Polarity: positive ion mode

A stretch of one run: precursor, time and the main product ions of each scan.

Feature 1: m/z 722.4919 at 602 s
Low (below 5%): 327.079, 383.142, 496.268, 552.329, 608.401, 665.462
Mid (5-20%): 439.206, 495.267, 551.324, 607.394, 664.458
High (above 20% of base peak): 663.455, 685.436, 686.439

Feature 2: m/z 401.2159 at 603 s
Mid (5-20%): 115.948, 115.967, 241.149, 256.033, 280.072, 345.665, 355.183, 360.191, 391.171
High (above 20% of base peak): 352.680, 353.180, 353.679, 354.183, 399.307

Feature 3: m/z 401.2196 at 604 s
Mid (5-20%): 344.664, 353.675, 354.182, 360.192, 368.008, 373.185, 377.008, 378.006, 379.002, 387.005
High (above 20% of base peak): 352.679, 353.183, 389.712, 399.307

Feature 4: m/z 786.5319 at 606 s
Mid (5-20%): 123.094, 126.072, 126.090, 132.987, 496.267, 552.338, 607.397, 663.500, 783.865
High (above 20% of base peak): 124.087, 125.084, 495.264, 551.332, 663.454

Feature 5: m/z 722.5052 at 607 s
Low (below 5%): 327.074, 383.142, 440.202, 496.271, 608.394, 665.457
Mid (5-20%): 439.205, 495.266, 551.324, 607.383, 663.453, 664.454
High (above 20% of base peak): 685.437, 686.437

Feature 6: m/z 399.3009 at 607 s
High (above 20% of base peak): 115.963, 133.973, 191.144, 211.031, 247.932, 331.949, 344.675, 345.161, 346.169, 352.682, 353.184, 378.004, 389.709, 397.295

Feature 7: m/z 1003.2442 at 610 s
Mid (5-20%): 167.052, 224.061, 286.999, 299.064, 356.077, 358.070, 430.090, 503.114
High (above 20% of base peak): 355.069, 360.029, 371.095, 372.097, 373.096, 1003.253

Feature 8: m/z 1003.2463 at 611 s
Mid (5-20%): 242.027, 285.007, 300.055, 359.030, 447.111, 520.153, 1001.292
High (above 20% of base peak): 299.065, 355.065, 356.063, 371.102, 373.107, 446.119, 1003.235

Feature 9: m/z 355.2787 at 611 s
Mid (5-20%): 90.975, 147.006, 181.089, 207.010, 217.103, 229.013, 245.051, 251.125, 290.900, 314.182, 350.698, 353.184
High (above 20% of base peak): 353.266, 355.279

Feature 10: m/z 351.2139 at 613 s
Low (below 5%): 295.110
Mid (5-20%): 123.044, 187.943, 213.003, 216.925, 279.091, 330.998, 336.169, 345.954, 349.279, 349.366
High (above 20% of base peak): 349.183, 351.212

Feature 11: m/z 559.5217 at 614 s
Low (below 5%): 227.089, 252.130, 328.971, 378.247, 492.915, 518.979, 538.007
Mid (5-20%): 161.014, 301.016, 394.974, 517.117, 549.946, 557.509
High (above 20% of base peak): 559.518

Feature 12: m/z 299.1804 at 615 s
Low (below 5%): 181.057, 232.972, 240.222, 241.147, 258.082, 274.926, 276.024, 297.131, 297.226
Mid (5-20%): 129.988, 132.987, 187.982, 253.173
High (above 20% of base peak): 299.183

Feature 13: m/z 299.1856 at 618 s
Low (below 5%): 140.084, 181.078, 297.194
Mid (5-20%): 90.976, 129.986, 132.982, 165.099, 200.047, 217.960, 239.090, 282.978, 297.236
High (above 20% of base peak): 253.179, 299.184

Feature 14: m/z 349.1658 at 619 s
High (above 20% of base peak): 90.976, 135.006, 148.990, 203.121, 207.034, 234.978, 241.124, 247.100, 276.153, 347.114, 347.204, 347.246

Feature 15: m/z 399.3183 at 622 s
High (above 20% of base peak): 133.083, 194.991, 230.130, 231.099, 232.977, 240.061, 330.041, 354.994, 367.003, 368.004, 378.002, 378.999, 387.006, 397.297

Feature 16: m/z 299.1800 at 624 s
High (above 20% of base peak): 90.978, 132.978, 135.007, 159.046, 176.228, 176.878, 203.104, 213.155, 253.139, 253.177, 283.183

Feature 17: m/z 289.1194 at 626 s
High (above 20% of base peak): 117.958, 120.990, 191.118, 222.969, 247.882, 264.137, 264.898, 281.897, 286.301

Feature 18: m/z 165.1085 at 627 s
Mid (5-20%): 115.965, 116.951, 119.971, 124.081, 147.103, 148.088, 150.958
High (above 20% of base peak): 165.109

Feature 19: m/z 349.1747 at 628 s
High (above 20% of base peak): 173.058, 221.148, 236.092, 245.083, 277.183, 281.011, 293.127, 297.258, 320.949, 325.043, 334.206, 347.176

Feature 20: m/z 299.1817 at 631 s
Low (below 5%): 132.986, 162.062, 164.904, 255.062
Mid (5-20%): 90.975, 153.128, 158.971, 223.168, 224.084, 282.283, 284.175, 297.133, 297.241
High (above 20% of base peak): 299.184
